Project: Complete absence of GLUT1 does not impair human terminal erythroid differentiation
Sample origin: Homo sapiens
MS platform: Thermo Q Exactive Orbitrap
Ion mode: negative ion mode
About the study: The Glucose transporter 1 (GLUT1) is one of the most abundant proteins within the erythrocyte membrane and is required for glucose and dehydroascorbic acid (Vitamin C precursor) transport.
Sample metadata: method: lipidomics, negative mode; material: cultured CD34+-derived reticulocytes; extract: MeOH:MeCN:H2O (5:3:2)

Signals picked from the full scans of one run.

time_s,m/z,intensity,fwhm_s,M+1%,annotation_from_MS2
16,292.8456,3.5e6,4,-,
16,316.8898,3.4e6,6,-,
16,256.9341,3.3e6,4,-,
16,340.9341,2.3e6,5,-,
16,258.9312,2.1e6,4,-,
16,332.8640,2.0e6,4,-,
16,330.8669,1.9e6,4,-,
16,258.9132,1.6e6,7,-,
16,420.9404,1.6e6,5,-,
16,377.0533,1.5e6,5,-,
16,435.0118,1.3e6,5,-,
16,318.8869,1.2e6,4,-,
16,414.8669,1.1e6,4,-,
16,396.8960,1.1e6,4,-,
16,272.9083,1.1e6,5,-,
16,174.9301,1.0e6,4,-,
16,438.9115,9.7e5,5,-,
16,437.0087,9.4e5,5,-,
16,412.8700,9.3e5,4,-,
16,422.9376,9.0e5,5,-,
16,248.8634,8.1e5,5,-,
16,517.0148,7.7e5,4,-,
16,450.9857,7.7e5,4,-,
16,250.8607,7.3e5,4,-,
16,176.9272,7.1e5,4,-,
16,532.9891,6.3e5,5,-,
16,452.9827,6.2e5,4,-,
16,250.8427,6.1e5,4,-,
16,316.8721,6.0e5,5,-,
16,519.0120,5.8e5,4,-,
16,332.8462,4.7e5,5,-,
16,379.0501,4.7e5,6,-,
17,319.0946,2.0e7,6,11,
17,280.9786,5.7e6,6,7,
17,362.9819,5.3e6,6,11,
17,401.0977,3.3e6,6,12,
17,282.9578,3.2e6,7,-,
17,483.1008,2.4e6,7,-,
17,198.9748,2.4e6,6,-,
17,444.9849,2.3e6,5,-,
17,178.9718,2.2e6,8,-,
17,354.9113,1.9e6,5,-,
17,356.9083,1.3e6,6,-,
17,459.0567,1.2e6,6,-,
17,239.0776,9.9e5,7,-,
17,274.8873,9.8e5,9,-,
17,475.0303,9.0e5,5,-,
17,462.9562,8.9e5,5,-,
17,200.9539,8.8e5,6,-,
17,534.8915,8.7e5,5,-,
17,356.8908,8.5e5,6,-,
17,181.0709,8.2e5,7,-,
17,600.9209,7.4e5,5,-,
17,170.0425,7.1e5,5,-,
17,557.0334,6.8e5,5,-,
17,541.0595,6.8e5,6,-,
17,536.8885,6.7e5,5,-,
17,156.0267,6.3e5,5,-,
17,143.0338,6.1e5,6,-,
17,639.0367,5.9e5,5,-,
17,171.0266,5.9e5,4,-,
17,438.8933,5.1e5,6,-,
17,260.9104,5.0e5,7,-,
17,602.9194,5.0e5,5,-,
17,584.9471,4.6e5,5,-,
17,422.9195,4.4e5,5,-,
17,454.8856,4.3e5,5,-,
17,260.9756,4.1e5,6,-,
17,520.8961,3.8e5,6,-,
17,477.0275,3.6e5,4,-,
17,676.8515,3.5e5,5,-,
17,543.0563,3.5e5,4,-,
17,684.9223,3.4e5,5,-,
17,623.0630,3.4e5,5,-,
17,342.9135,3.4e5,5,-,
17,214.9490,3.3e5,6,-,
17,559.0308,3.2e5,5,-,
17,660.8777,3.0e5,5,-,
17,200.0539,2.9e5,6,-,
17,131.0337,2.2e5,15,-,
18,141.0157,4.8e7,7,5,
18,305.0232,1.5e7,6,10,
18,387.0263,1.1e7,5,10,
18,223.0196,1.0e7,6,-,
18,403.0001,5.2e6,6,10,
18,469.0292,5.0e6,5,-,
18,320.9970,4.5e6,6,9,
18,485.0033,3.8e6,6,13,
18,378.9557,2.8e6,6,9,
18,567.0064,2.7e6,5,15,
18,335.0686,2.3e6,6,12,
18,551.0326,2.1e6,5,-,
18,460.9590,2.1e6,6,-,
18,298.9316,2.0e6,6,-,
18,296.9526,1.9e6,6,-,
18,418.9742,1.7e6,6,-,
18,542.9619,1.7e6,5,18,
18,500.9774,1.6e6,5,-,
18,582.9804,1.6e6,4,13,
18,364.9608,1.5e6,5,-,
18,499.0749,1.4e6,5,-,
18,380.9348,1.3e6,6,-,
18,558.9359,1.3e6,6,-,
18,565.1038,1.3e6,5,-,
18,649.0098,1.2e6,4,23,
18,624.9652,1.1e6,5,-,
18,238.9936,1.1e6,6,-,
18,476.9328,1.1e6,6,-,
18,394.9295,1.1e6,6,-,
18,526.9879,1.1e6,5,-,
18,640.9392,9.7e5,5,-,
18,664.9836,9.7e5,4,-,
18,417.0717,7.8e5,5,-,
18,446.9819,7.6e5,5,-,
18,336.9712,7.6e5,5,-,
18,706.9685,7.2e5,4,-,
18,731.0133,7.0e5,4,-,
18,298.9497,6.8e5,6,-,
18,722.9425,6.7e5,5,-,
18,746.9871,6.7e5,4,-,
18,616.8949,6.6e5,5,-,
18,574.9098,6.2e5,5,-,
18,560.9336,5.7e5,5,-,
18,656.9132,5.2e5,5,-,
18,396.9269,5.0e5,6,-,
18,516.9510,4.9e5,5,-,
18,804.9456,4.7e5,4,-,
18,680.9579,4.6e5,5,-,
18,598.9543,4.6e5,5,-,
18,544.9404,4.5e5,4,-,
18,597.0520,4.4e5,4,-,
18,515.0486,4.4e5,4,-,
18,478.9301,4.3e5,6,-,
18,618.8931,4.3e5,6,-,
18,738.9165,4.3e5,4,-,
18,314.9058,4.2e5,6,-,
18,642.9383,4.1e5,5,-,
18,679.0549,4.0e5,4,-,
18,780.9004,4.0e5,4,-,
18,715.0390,3.9e5,4,-,
18,788.9673,3.8e5,7,-,
18,478.9119,3.6e5,5,-,
18,492.9071,3.5e5,5,-,
18,820.9198,3.3e5,4,-,
18,550.8652,3.1e5,5,-,
18,745.0840,3.0e5,4,-,
18,714.8721,3.0e5,5,-,
18,560.9143,3.0e5,5,-,
18,576.9080,2.9e5,5,-,
18,724.9415,2.6e5,5,-,
18,502.9746,2.6e5,5,-,
18,552.8628,2.5e5,5,-,
18,439.0534,2.5e5,9,-,
18,158.9880,2.4e5,8,-,
18,494.9024,2.4e5,5,-,
18,528.9688,2.3e5,8,-,
18,324.8899,2.1e5,8,-,
19,156.9898,3.4e6,9,-,
19,825.4711,4.0e5,4,-,
19,345.0156,3.3e5,5,-,
19,801.4266,3.2e5,4,-,
19,263.0125,2.1e5,6,-,
21,259.0733,2.0e5,7,-,
22,505.9885,3.1e5,15,-,
23,161.0445,1.4e6,25,-,
24,211.1334,5.3e5,4,11,
24,158.9744,4.9e5,12,-,
24,235.0755,3.7e5,17,-,
25,242.1759,8.4e5,3,-,C13H24NO3-
25,144.0443,5.3e5,4,-,
28,237.1492,2.3e5,3,14,
28,303.1214,3.2e5,3,18,
28,221.1178,4.8e6,3,14,
30,269.1759,2.3e5,3,15,
30,327.1814,2.9e5,3,15,
33,329.1429,4.0e5,4,17,
34,162.0550,2.1e5,4,-,
34,307.1552,2.0e5,4,19,
37,265.1809,2.4e5,5,17,
38,309.1708,2.2e6,4,19,
39,223.1335,2.0e5,5,10,
42,143.1065,2.8e7,4,9,
42,225.1103,2.8e6,3,11,
42,241.0844,4.6e5,3,10,
45,255.0792,3.2e5,4,16,
52,180.8586,2.4e5,28,-,
52,192.0659,2.5e5,8,10,
54,309.1708,1.7e6,5,19,
54,209.1541,4.1e5,4,15,
57,339.1811,3.1e5,5,21,
59,217.0864,1.6e6,4,14,
59,193.1589,2.3e5,3,12,
59,249.1858,2.0e5,3,17,
60,293.1757,3.5e7,3,19,
60,236.1049,1.2e7,3,14,
60,221.1541,7.6e6,3,15,
60,375.1786,2.1e6,3,20,
60,220.1462,1.5e6,3,-,
60,134.8934,9.6e5,20,-,
60,351.1342,3.2e5,3,19,
60,393.1010,2.7e5,3,26,
60,192.1147,2.3e5,4,15,
60,587.3590,2.0e5,3,44,
60,329.1523,4.3e5,4,22,
60,391.1527,4.2e5,4,26,
61,136.8904,3.4e5,20,-,
63,238.0945,5.5e5,8,8,
63,319.0944,4.2e5,8,11,
63,239.0868,2.8e5,9,10,
63,306.0764,3.7e5,9,11,
65,195.1383,5.2e5,3,12,
65,239.1285,4.3e5,3,14,
68,318.9799,2.6e5,3,7,
69,407.2803,7.6e5,3,27,
71,673.1869,1.8e6,3,41,
71,157.1223,5.5e6,4,10,
73,263.1652,4.6e5,3,17,
76,275.1655,2.2e5,3,20,
78,249.1494,9.5e5,3,15,
78,293.1760,8.7e5,3,20,C17H25O4-
79,223.1335,3.9e6,3,14,C13H19O3-
79,195.1384,3.2e5,3,13,
83,259.1370,4.1e5,3,14,
83,275.1654,3.5e5,3,17,
83,247.1702,3.0e5,3,17,C16H23O2-
84,177.0912,2.6e5,2,10,
85,223.0279,3.8e6,3,-,
85,239.0593,1.7e6,3,2,
85,224.0270,4.9e5,3,9,
85,225.0248,3.9e5,3,-,
85,240.0582,2.1e5,3,11,
86,368.9765,4.9e5,2,8,
86,317.1789,1.1e6,3,16,
88,311.2230,2.6e5,7,-,
88,235.9733,2.0e6,106,-,
88,217.0025,1.5e6,117,-,
88,203.0224,2.6e5,111,-,
88,202.0257,2.1e5,99,-,
89,247.1699,1.1e7,3,17,
89,265.1808,7.2e6,3,15,
90,277.1805,1.6e9,4,19,
90,577.3507,1.0e7,4,34,
90,213.5724,6.3e6,4,-,
90,359.1837,5.7e6,4,24,
90,205.1589,5.2e6,4,12,
90,231.1748,4.4e6,4,14,
90,275.1653,3.5e6,4,19,
90,593.3247,3.2e6,4,-,C32H50O8P-
90,233.1905,2.8e6,4,17,
90,299.1623,2.4e6,4,17,
90,277.6604,2.4e6,4,18,
90,377.1056,2.0e6,4,-,
90,276.6978,1.9e6,4,19,
90,362.1585,1.9e6,4,-,
90,315.1363,1.7e6,4,27,
90,211.5566,1.2e6,4,-,
90,419.1923,1.0e6,4,33,
90,454.1402,1.0e6,5,32,
90,158.9743,1.0e6,6,-,
90,453.1427,9.1e5,4,-,
90,291.1596,7.4e5,4,-,
90,378.1317,5.9e5,4,-,
90,435.1690,5.4e5,4,-,
90,146.9654,4.7e5,5,-,
90,221.1177,3.9e5,4,-,
90,175.1117,3.5e5,4,-,
90,309.1714,2.7e5,4,-,
90,397.1396,2.6e5,4,-,
90,335.1397,2.5e5,4,-,
90,143.0451,2.4e5,5,-,
91,293.1760,1.5e6,4,25,C17H25O4-
91,375.1578,4.9e5,5,-,
91,276.7057,4.2e5,5,-,
91,211.1333,3.4e5,5,-,
91,232.1833,2.9e5,4,-,
91,345.1686,2.3e5,5,-,
93,201.0248,1.8e6,113,-,
93,143.1066,6.6e5,65,-,
95,209.1540,1.0e7,2,14,
95,249.1494,2.4e5,2,18,
96,171.1380,3.6e6,3,11,
96,291.1965,4.6e5,2,20,
98,275.1655,3.8e5,3,18,
100,289.1808,5.4e5,2,19,C18H25O3-
101,263.1651,1.1e6,2,18,
101,473.2179,5.0e5,2,29,
102,351.1197,7.6e5,6,21,
102,339.1196,5.8e5,6,16,
102,236.9710,5.6e5,107,3,
102,525.2492,3.5e5,6,32,
103,395.2434,6.8e7,3,24,
103,458.2393,6.0e6,3,24,
103,431.2202,2.6e6,3,25,
103,401.3017,1.3e6,3,27,
103,391.2855,7.4e5,3,26,
103,479.2759,5.9e5,3,29,
103,477.2477,5.0e5,3,25,
103,393.2283,1.9e6,3,25,C22H33O6-
105,351.2177,1.9e6,2,21,
106,293.1760,9.7e5,2,19,C17H25O4-
108,271.2280,3.1e5,16,16,
108,307.1586,4.1e5,2,14,
110,265.1478,1.3e7,2,13,
111,377.2334,2.6e5,2,-,
113,297.1529,3.3e6,3,17,
113,185.1539,7.6e5,4,12,
115,295.2278,5.3e5,3,18,
116,313.0786,2.4e5,3,-,
117,269.2123,4.5e5,21,18,
118,309.1742,4.7e6,3,15,
118,233.1544,8.8e5,3,16,
119,506.3486,4.5e5,3,29,
120,353.2003,3.0e6,2,18,
121,311.1686,9.3e6,3,18,
121,397.2263,1.7e6,2,20,
121,376.2258,8.3e5,10,19,
121,441.2526,8.5e5,2,21,
121,485.2790,4.3e5,2,24,
121,244.8969,4.0e5,33,-,
121,529.3050,2.3e5,2,30,
121,198.9036,2.3e5,28,-,
121,544.2682,2.1e5,2,33,
123,291.2001,6.2e5,3,17,
124,429.3333,4.7e5,2,26,
125,421.2266,2.0e5,3,22,
125,199.1697,5.3e6,2,13,
126,329.1610,2.6e6,2,17,
126,273.1348,1.9e6,2,9,
126,389.1822,5.2e5,2,25,
126,333.1559,2.2e5,2,-,
127,293.1792,3.5e6,2,15,
128,245.8946,4.5e5,22,-,
129,325.1842,9.5e6,3,20,
129,243.8991,1.1e6,22,-,
129,271.2279,2.9e5,3,19,
130,305.2156,4.0e5,4,16,
130,666.0599,1.3e6,5,44,
132,378.2414,8.8e6,6,20,
132,279.2329,2.3e5,2,17,
133,337.2055,1.4e6,3,17,
133,225.1855,2.3e5,4,17,
133,450.2625,2.2e5,3,23,
134,165.0398,2.9e5,3,-,
134,557.2884,2.1e5,4,29,
134,149.0084,2.1e5,3,-,
134,539.3378,1.0e6,3,33,
134,524.2782,3.1e5,4,33,
134,509.2884,2.5e5,5,27,
134,638.3313,2.0e5,3,33,
135,381.2316,8.0e5,3,21,
135,500.2784,3.3e6,4,29,
135,297.2435,6.3e5,8,21,
135,602.3481,3.3e5,2,39,
135,559.3043,2.3e5,4,29,
136,339.1998,6.3e6,3,22,
136,578.3464,2.0e6,2,31,
136,425.2579,4.9e5,2,20,
136,469.2839,2.5e5,2,24,
136,158.9744,8.6e5,9,-,
136,213.1854,8.1e5,7,14,
138,335.1506,6.6e5,2,19,
138,528.2732,5.7e5,3,26,
138,380.2572,2.1e6,8,21,
138,526.2938,4.3e5,6,30,
139,205.1591,6.4e6,3,15,
139,599.3592,1.9e6,2,40,
139,662.3549,9.1e5,2,38,
139,347.2592,4.5e5,3,25,C22H35O3-
141,321.2106,3.2e5,3,17,
141,604.3623,2.7e5,2,35,
142,464.2781,8.6e5,2,25,LPE 17:1; C22H44NO7P [M-H]-
142,554.3462,1.3e7,3,30,
142,480.3093,1.2e6,3,25,
142,281.2485,2.8e5,5,19,
142,684.4096,2.4e5,2,34,
142,636.3499,2.1e5,3,30,
143,299.2591,2.8e5,4,20,
143,750.4070,2.8e5,3,45,
143,687.4114,2.0e5,3,41,
144,599.3202,3.6e6,3,29,LPI 18:0; C27H53O12P [M-H]-
144,524.2993,1.6e6,3,28,
144,299.2016,8.5e5,3,21,
144,654.3625,7.4e5,3,32,
144,582.3413,3.6e5,3,32,
144,640.3469,2.6e5,3,35,
144,479.2834,2.1e5,3,-,
145,473.2824,4.4e6,3,31,
145,452.2783,1.7e6,3,25,LPE 16:0; C21H44NO7P [M-H]-
145,158.9744,9.7e5,6,-,
145,622.3362,7.1e5,3,32,
145,489.2774,3.5e5,3,36,
145,393.3012,2.8e5,2,-,
145,550.3152,2.5e5,3,37,
145,682.3942,2.3e5,2,-,
146,227.2012,5.8e6,3,15,
146,580.3621,3.3e6,3,32,
146,506.3247,2.6e5,3,28,
146,277.2172,3.0e5,4,20,
147,528.3095,1.5e6,4,30,LPE 22:4; C27H48NO7P [M-H]-
147,478.2939,1.1e6,5,27,LPE 18:1; C23H46NO7P [M-H]-
